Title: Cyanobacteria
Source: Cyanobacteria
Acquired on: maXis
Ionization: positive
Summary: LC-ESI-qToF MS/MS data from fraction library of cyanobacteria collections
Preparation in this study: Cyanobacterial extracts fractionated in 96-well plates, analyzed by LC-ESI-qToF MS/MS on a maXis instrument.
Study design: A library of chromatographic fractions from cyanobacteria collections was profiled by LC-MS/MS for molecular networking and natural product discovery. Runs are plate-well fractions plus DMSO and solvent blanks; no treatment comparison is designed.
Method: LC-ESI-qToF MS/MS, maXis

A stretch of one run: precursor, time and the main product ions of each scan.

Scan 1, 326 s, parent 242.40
strong (>30%): 242.28
medium (5-30%): 162.97 180.98 203.10 172.56 162.12 186.26 189.09 203.96 242.32 56.05 220.13 183.66 158.00

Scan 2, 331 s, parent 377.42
strong (>30%): 377.23 375.21
medium (5-30%): 305.17 306.17 289.09 329.17 353.18 197.03 319.19 321.68 353.03 360.22 276.13 181.09

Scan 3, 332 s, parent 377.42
strong (>30%): 377.23 375.21
medium (5-30%): 179.10 361.24 243.13 223.12 305.17 132.99 306.18 62.99 360.17 107.96 180.24 222.91

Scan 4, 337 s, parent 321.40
strong (>30%): 275.20 199.13 276.20
medium (5-30%): 321.24 191.14 133.10 125.09 173.13 319.22 157.10 192.14 257.19 175.11 65.82

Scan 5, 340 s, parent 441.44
strong (>30%): 361.23
medium (5-30%): 362.24 439.20 359.21 109.10 152.11 179.11 378.20 327.14 421.15 363.24 439.26 133.06 383.09

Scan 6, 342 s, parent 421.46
strong (>30%): 421.25
medium (5-30%): 419.23 419.28 346.24 361.23 397.70 223.13 366.22 269.09 168.95 178.10 313.17 419.02 253.13

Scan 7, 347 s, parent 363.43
strong (>30%): 363.25
medium (5-30%): 361.23
weak (<5%): 304.07 94.11 286.31 257.07 177.09 296.13 324.37 121.10 223.14 266.91 349.90 289.15

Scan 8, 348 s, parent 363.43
strong (>30%): 363.25
medium (5-30%): 361.23
weak (<5%): 286.31 135.08 278.81 277.44 177.09 346.23 361.11 192.01 194.04 158.05 292.90 92.07

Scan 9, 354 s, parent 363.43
strong (>30%): 363.25 361.23
weak (<5%): 238.05 363.06 159.03 320.06 297.19 253.07 277.07 117.03 266.07 127.03 129.02 196.94

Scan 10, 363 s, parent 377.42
strong (>30%): 377.23 303.15 375.21
medium (5-30%): 275.16 276.16 203.10 293.17 377.17 304.16 273.19 260.60 262.17 110.03 145.10

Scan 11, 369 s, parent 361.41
strong (>30%): 361.23
weak (<5%): 361.13 359.22 201.13 289.59 181.09 108.05 107.09 199.04 109.11 313.22 305.10 131.09 271.08

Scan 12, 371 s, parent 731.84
strong (>30%): 377.23 303.16
medium (5-30%): 378.23 728.47 540.10 304.16 375.22 303.20 729.47 153.05 343.23 379.25 226.15 376.21

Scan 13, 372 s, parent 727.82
strong (>30%): 727.46 303.16 377.23
medium (5-30%): 378.24 375.22 569.29 239.10 348.21 215.11 271.13 149.09 217.05 377.28 311.09

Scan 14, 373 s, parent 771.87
strong (>30%): 771.48
medium (5-30%): 421.24 347.20 580.82 769.41 303.16 361.22 473.76 253.17 327.23 183.01 686.56 347.24 350.98

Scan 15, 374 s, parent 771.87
strong (>30%): 771.49
medium (5-30%): 226.95 768.44 101.01 120.99 363.22 719.75 447.49 359.12
weak (<5%): 677.72 417.23 167.07 619.82 718.86

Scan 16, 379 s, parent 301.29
strong (>30%): 301.14
medium (5-30%): 299.20 109.10 258.28 203.04 223.13 168.00 135.08 299.16 299.33 217.16 242.61 218.13 197.02

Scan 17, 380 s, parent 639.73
strong (>30%): 639.41
medium (5-30%): 361.24
weak (<5%): 359.22 363.25 299.19 636.93 151.11 297.19 591.37 154.99 228.94 352.17 364.25 365.24

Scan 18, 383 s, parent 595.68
strong (>30%): 595.38
weak (<5%): 509.28 522.85 469.67 404.20 511.80 394.16 439.00 171.06 305.25 546.77 156.07 155.07 237.11

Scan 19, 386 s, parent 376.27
strong (>30%): 291.16 191.10
medium (5-30%): 303.16 249.15 362.24 376.23 361.23 199.13 305.18 374.08 214.53 317.22 211.13 227.15

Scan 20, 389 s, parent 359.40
strong (>30%): 359.22
weak (<5%): 239.18 167.43 359.15 297.19 141.04 287.16 96.90 195.13 312.09 270.89 53.41 271.13 164.04

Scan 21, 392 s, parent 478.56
strong (>30%): 478.32
medium (5-30%): 434.26 165.16
weak (<5%): 181.01 300.16 283.22 175.03 340.99 424.64 449.29 135.11 175.11 475.28 265.14

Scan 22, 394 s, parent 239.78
strong (>30%): 239.66 217.63 240.16
medium (5-30%): 203.62 225.14 218.13 204.12 226.14 154.11 189.09 190.10 165.10 115.52 189.61

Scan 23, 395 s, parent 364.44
strong (>30%): 364.25
medium (5-30%): 362.23 218.13 133.10 158.97 195.97 174.14 318.60 167.03 183.08 286.30 287.16 129.07 180.10

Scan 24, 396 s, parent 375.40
strong (>30%): 375.21 375.25
weak (<5%): 147.12 291.16 303.15 360.22 211.08 344.56 280.14 349.17 373.20 198.82 301.79 375.15

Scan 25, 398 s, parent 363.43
strong (>30%): 363.25
medium (5-30%): 361.23
weak (<5%): 363.19 277.21 286.31 363.17 219.09 158.96 204.00 334.00 245.16 283.16 363.65 284.91

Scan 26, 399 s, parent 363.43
strong (>30%): 363.25
medium (5-30%): 361.23 194.05
weak (<5%): 286.31 324.08 323.07 363.15 97.84 169.08 136.98 249.12 175.00 291.12 196.05

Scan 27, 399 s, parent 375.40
strong (>30%): 375.21 375.25
medium (5-30%): 373.20 302.34 360.23 271.21 375.15 291.16 121.02 296.95 145.10 236.60 361.28 248.74

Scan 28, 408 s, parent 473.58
strong (>30%): 473.34
medium (5-30%): 473.25 245.11 215.03 137.06 213.05 400.88 455.30 469.15 161.10 165.12 359.21 215.11 346.24

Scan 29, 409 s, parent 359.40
strong (>30%): 359.22
weak (<5%): 175.10 229.12 343.22 210.07 282.90 128.85 256.11

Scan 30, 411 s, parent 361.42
strong (>30%): 361.23 359.22

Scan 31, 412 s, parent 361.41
strong (>30%): 361.23
medium (5-30%): 359.22
weak (<5%): 226.95 313.17 361.16 322.23 158.93 250.12 211.06 53.04 203.10 237.17 298.91 339.80

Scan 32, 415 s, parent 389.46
strong (>30%): 389.26
medium (5-30%): 387.25 345.24 350.88 138.10 325.19 254.09 346.24 141.07 107.98 273.11 387.16 175.11 236.09

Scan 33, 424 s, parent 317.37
strong (>30%): 317.21
medium (5-30%): 315.23 163.15 258.67 227.18 290.65 137.10 133.10 235.12 161.10
weak (<5%): 188.63 317.10 218.97 239.12

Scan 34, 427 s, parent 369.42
strong (>30%): 369.24
medium (5-30%): 321.24 275.20 191.18 209.57 191.11 355.09 95.05 217.14 231.08 115.04 137.07 205.07 199.13

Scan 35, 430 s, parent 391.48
strong (>30%): 391.28 345.24 305.17
medium (5-30%): 389.27 363.25 389.23 234.49 346.24 351.11 223.12 305.11 83.85 135.05 239.17

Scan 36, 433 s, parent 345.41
strong (>30%): 345.24
medium (5-30%): 343.22 291.56 299.11 183.11 283.22 135.05 253.12 281.24 329.26 170.99 279.23 325.62 189.16

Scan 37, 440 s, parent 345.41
strong (>30%): 345.24
medium (5-30%): 343.22 345.18 164.07 267.93 283.75 201.11 267.08 339.17 219.02 235.63 249.68 257.90 267.01

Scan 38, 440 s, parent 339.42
strong (>30%): 293.21
medium (5-30%): 294.22 275.20 321.24 198.13 137.09 139.11 200.14 254.07 295.25 305.19 159.08 290.57 195.13

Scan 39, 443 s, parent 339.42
strong (>30%): 293.21
medium (5-30%): 294.21 339.20 249.14 321.24 89.64 273.93 248.93 180.61 320.15 149.14 228.13 97.10 147.11

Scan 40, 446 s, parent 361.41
strong (>30%): 361.23
medium (5-30%): 359.21 226.95 231.15 286.31 305.19 158.96 52.61 116.82 260.14 313.12 223.13 100.17 319.00

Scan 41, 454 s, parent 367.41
strong (>30%): 367.22
medium (5-30%): 364.25 365.19 72.13 217.14 337.20 177.17 258.58 350.18 201.12 364.87 275.20 362.46 365.13

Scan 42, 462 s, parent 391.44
strong (>30%): 303.15
medium (5-30%): 304.16 391.24 361.23 204.11 343.23 389.26 275.16
weak (<5%): 305.16 359.22 261.14 360.22 329.18 389.23

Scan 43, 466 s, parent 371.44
strong (>30%): 371.25
medium (5-30%): 369.24 288.93 371.16 294.62 163.15 355.28 263.06 191.04 338.24 178.13 250.15 291.19 129.05

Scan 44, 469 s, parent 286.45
strong (>30%): 286.31
medium (5-30%): 284.30 220.93 95.06 149.58 258.09 117.07 255.03 160.12 199.07 213.12
weak (<5%): 202.19 177.16 218.15

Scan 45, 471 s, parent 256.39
strong (>30%): 256.26
medium (5-30%): 144.00 116.11 189.17 177.16 214.01 173.10 195.91 198.03 254.17 123.12 175.14 199.44 177.02

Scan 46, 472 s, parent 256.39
strong (>30%): 256.26
weak (<5%): 102.31 218.08 142.13 73.72 242.67 119.96 179.97 256.33 197.97 140.03 178.07 191.41 74.15

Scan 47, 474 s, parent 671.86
strong (>30%): 347.25
medium (5-30%): 348.25 343.22 350.90 345.23 348.30 352.17 111.08 355.15 163.07 311.30 349.21 339.84 295.12

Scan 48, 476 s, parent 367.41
strong (>30%): 367.22
medium (5-30%): 365.23 301.89 365.13 159.07 365.85 338.08 287.31 197.13 229.18 305.19 323.92 175.13 353.07

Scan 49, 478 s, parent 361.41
strong (>30%): 361.23
medium (5-30%): 359.22 275.16 343.23 286.32 345.23 237.07 361.19 191.14 181.09 226.95 322.27 234.16 235.13

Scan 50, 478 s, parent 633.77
strong (>30%): 633.46
medium (5-30%): 226.95 362.92 286.21 622.45 305.14 594.83 630.17 203.14 349.13 381.31 387.22 237.11 419.00

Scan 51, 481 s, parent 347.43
strong (>30%): 347.25
medium (5-30%): 345.24 221.15 281.19 205.12 213.08 345.18 98.51 262.96 315.57
weak (<5%): 171.14 247.16 347.17 189.12

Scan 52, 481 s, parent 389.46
strong (>30%): 389.26
medium (5-30%): 276.17
weak (<5%): 315.10 158.92 345.24 251.09 193.11 201.11 387.22 131.08 97.07 351.80 101.81 161.09

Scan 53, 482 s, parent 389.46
strong (>30%): 389.26
medium (5-30%): 352.68 208.14 236.14 276.16 335.28 177.42 211.06 330.33 389.22 341.20 374.26 175.08 205.01

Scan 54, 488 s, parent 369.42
strong (>30%): 369.24
medium (5-30%): 367.23 228.60 101.14 348.64 175.07 269.87 256.58 301.23
weak (<5%): 97.88 344.21 203.12 214.91 288.92

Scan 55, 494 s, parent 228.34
strong (>30%): 228.23
medium (5-30%): 100.93 158.99 136.15 209.20 176.07 155.07 80.28 220.12 184.90 184.12 187.96 163.94 202.89

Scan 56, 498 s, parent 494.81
strong (>30%): 494.57
medium (5-30%): 226.95 362.92
weak (<5%): 492.46 173.08 492.77 254.29 191.82 188.92 301.27 425.13 455.21 492.80 327.20

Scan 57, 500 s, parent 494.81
strong (>30%): 494.57
medium (5-30%): 202.11 85.82 289.93 493.30 259.12 290.92 279.16 182.02 262.94 85.32 124.99 336.17 362.19

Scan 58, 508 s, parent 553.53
strong (>30%): 553.25
medium (5-30%): 288.92 201.16 202.10 192.14 286.11 509.10 137.09 551.36 437.03 544.05 220.94 319.63 508.08

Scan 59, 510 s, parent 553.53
strong (>30%): 553.26
medium (5-30%): 536.26 551.36 226.96 419.21 233.16 235.13 551.82 313.12 329.24 550.62 350.89 158.97 452.93

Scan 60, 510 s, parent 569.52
strong (>30%): 569.23
medium (5-30%): 201.09 205.12 284.12 121.07 124.99 218.97 435.50 553.87 235.13 471.76 569.37 294.94 380.25

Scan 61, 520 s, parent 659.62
strong (>30%): 659.28
medium (5-30%): 158.96 657.37 314.18 659.43 621.88 288.91 226.95 523.35 345.23 277.15 456.43 487.33 440.10

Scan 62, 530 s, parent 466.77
strong (>30%): 466.54
medium (5-30%): 378.19 142.47 99.08 242.29 242.93 345.22 318.12 424.21 191.10 465.24
weak (<5%): 391.19 417.22 424.24

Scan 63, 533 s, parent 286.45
strong (>30%): 286.31
medium (5-30%): 284.29 268.29 220.93
weak (<5%): 213.66 243.89 145.09 286.27 173.13 259.23 240.25 98.07 163.11 284.33

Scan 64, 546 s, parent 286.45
strong (>30%): 286.31 284.29
weak (<5%): 220.93 82.07 227.27 269.24 45.93 90.97 158.15 200.21 274.13 116.10 176.26 208.17

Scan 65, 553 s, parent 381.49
strong (>30%): 381.30
medium (5-30%): 109.09 144.07 361.20 272.21 184.88 237.21 277.12 262.94 315.20 145.94 213.13 314.86 339.00

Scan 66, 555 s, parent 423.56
strong (>30%): 423.34
medium (5-30%): 218.93 170.20 286.15 288.91 377.66 385.17 142.08 162.08 366.94 376.93 237.17 264.16 421.23

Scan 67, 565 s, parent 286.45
strong (>30%): 286.31
medium (5-30%): 284.29 265.88
weak (<5%): 268.30 148.12 243.13 244.95 243.88 284.24 137.69 160.12 244.26 116.97 249.24

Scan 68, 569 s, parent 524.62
strong (>30%): 524.36 522.59 524.86 524.60
medium (5-30%): 521.59 521.89 185.89 272.20 348.84 454.92 522.37 389.09 483.96 521.81

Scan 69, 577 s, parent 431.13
strong (>30%): 226.95
medium (5-30%): 431.26 158.97 429.31 430.78 56.72 428.30 228.96 150.04 320.87 231.11 357.14 235.57 428.72

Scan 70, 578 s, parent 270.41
strong (>30%): 270.28
medium (5-30%): 229.23 270.18 135.06 191.99 115.48 254.23 189.12 214.92 155.10 204.99 239.27 196.98 237.14

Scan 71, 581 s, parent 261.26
strong (>30%): 261.13
medium (5-30%): 259.28 180.99 215.19 238.12 230.87 219.90 259.18 217.16 231.06 125.10 258.29 261.22 133.06

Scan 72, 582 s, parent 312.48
strong (>30%): 312.32
medium (5-30%): 310.31 251.11 209.17
weak (<5%): 115.95 198.87 312.22 184.89 101.65 226.94 310.17

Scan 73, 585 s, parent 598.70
strong (>30%): 598.40 598.90
medium (5-30%): 362.92 226.95 595.91 596.42 596.38 58.62
weak (<5%): 598.50 158.96 166.08 200.94 415.06 582.86

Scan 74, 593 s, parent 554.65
strong (>30%): 554.37 554.87
medium (5-30%): 552.61 408.81 226.96 280.89 551.36 282.14 232.13 524.39 336.25 216.92 308.34 336.93

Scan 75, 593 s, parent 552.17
strong (>30%): 550.63 551.90 226.95 473.00 387.27 346.97 545.37 325.83 380.78 543.36 495.73 231.06 417.90 552.40

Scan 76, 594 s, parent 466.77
strong (>30%): 466.53
medium (5-30%): 242.29
weak (<5%): 466.83 70.38 463.33 226.95 464.28 362.93 466.38 149.06 229.01 288.86 465.22 184.89

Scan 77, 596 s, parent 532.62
strong (>30%): 532.36 532.86
medium (5-30%): 521.87 166.09 360.90 254.14 406.24 447.76 158.97 377.21 116.08 325.22 463.23 83.54

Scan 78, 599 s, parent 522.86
strong (>30%): 522.60
medium (5-30%): 521.35 520.58 252.87 519.80 216.57 232.01 460.29 147.78 185.88 226.95 265.15 308.13 320.87

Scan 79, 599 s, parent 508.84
strong (>30%): 508.58 329.25 507.32 271.31 232.13 254.14 303.14 209.04 402.79 508.79 282.30
medium (5-30%): 503.95 308.03 237.11

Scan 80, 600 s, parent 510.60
strong (>30%): 510.34
medium (5-30%): 510.85 508.58 226.95 510.56 442.87 373.21
weak (<5%): 492.55 507.33 507.81 510.72 221.14 428.40 283.32

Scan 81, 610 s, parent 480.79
strong (>30%): 480.55
medium (5-30%): 276.25 444.80 401.22 291.81 464.55 468.77 479.28 303.80 345.22 188.60 468.10 478.52
weak (<5%): 237.18

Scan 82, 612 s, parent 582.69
strong (>30%): 582.40 582.90
medium (5-30%): 371.16 579.92 446.90 226.95 311.93 447.90 351.23 362.93 582.73
weak (<5%): 551.32 280.13 465.38

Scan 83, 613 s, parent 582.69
strong (>30%): 582.40 582.90
medium (5-30%): 226.95 447.90 444.87 294.94
weak (<5%): 580.63 518.35 580.92 173.15 501.77 366.85 243.17 352.85

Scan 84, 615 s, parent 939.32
strong (>30%): 466.53 467.53 226.95
medium (5-30%): 546.35 939.59 430.91 306.93 603.56 770.84 939.46 914.97 262.93 457.84 466.72

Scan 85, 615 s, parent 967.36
strong (>30%): 494.56 495.57 495.30
medium (5-30%): 496.57 496.30 226.95 967.60 497.30 362.93 494.47 428.15 381.94 277.73 692.87

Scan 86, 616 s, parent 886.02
strong (>30%): 494.56 495.30 496.30 495.57 413.26
medium (5-30%): 414.27 496.57 226.95 497.30
weak (<5%): 362.94 885.63 415.26 498.31 609.27

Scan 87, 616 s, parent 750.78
strong (>30%): 709.38 711.38 710.38
medium (5-30%): 712.38 693.35 413.27 750.40 713.38 226.95
weak (<5%): 695.35 653.31 747.84 521.21 320.88

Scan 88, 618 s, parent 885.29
strong (>30%): 494.56 495.57
medium (5-30%): 495.30 496.57 413.26 226.95 496.30 591.26 414.27
weak (<5%): 410.47 497.30 885.58 244.76 430.91

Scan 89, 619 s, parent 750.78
strong (>30%): 709.38 711.38 710.38
medium (5-30%): 712.38
weak (<5%): 226.95 750.40 693.34 413.26 747.85 713.39 158.96 695.33 748.85 750.51

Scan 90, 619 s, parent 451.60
strong (>30%): 451.38 413.26
medium (5-30%): 185.89 414.26 381.31 289.18
weak (<5%): 255.89 385.17 246.87 347.25 449.20 372.63 403.17 371.17

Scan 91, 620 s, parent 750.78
strong (>30%): 709.38 711.38 710.38
medium (5-30%): 712.38 713.39 413.26
weak (<5%): 226.95 693.34 747.85 750.41 158.96
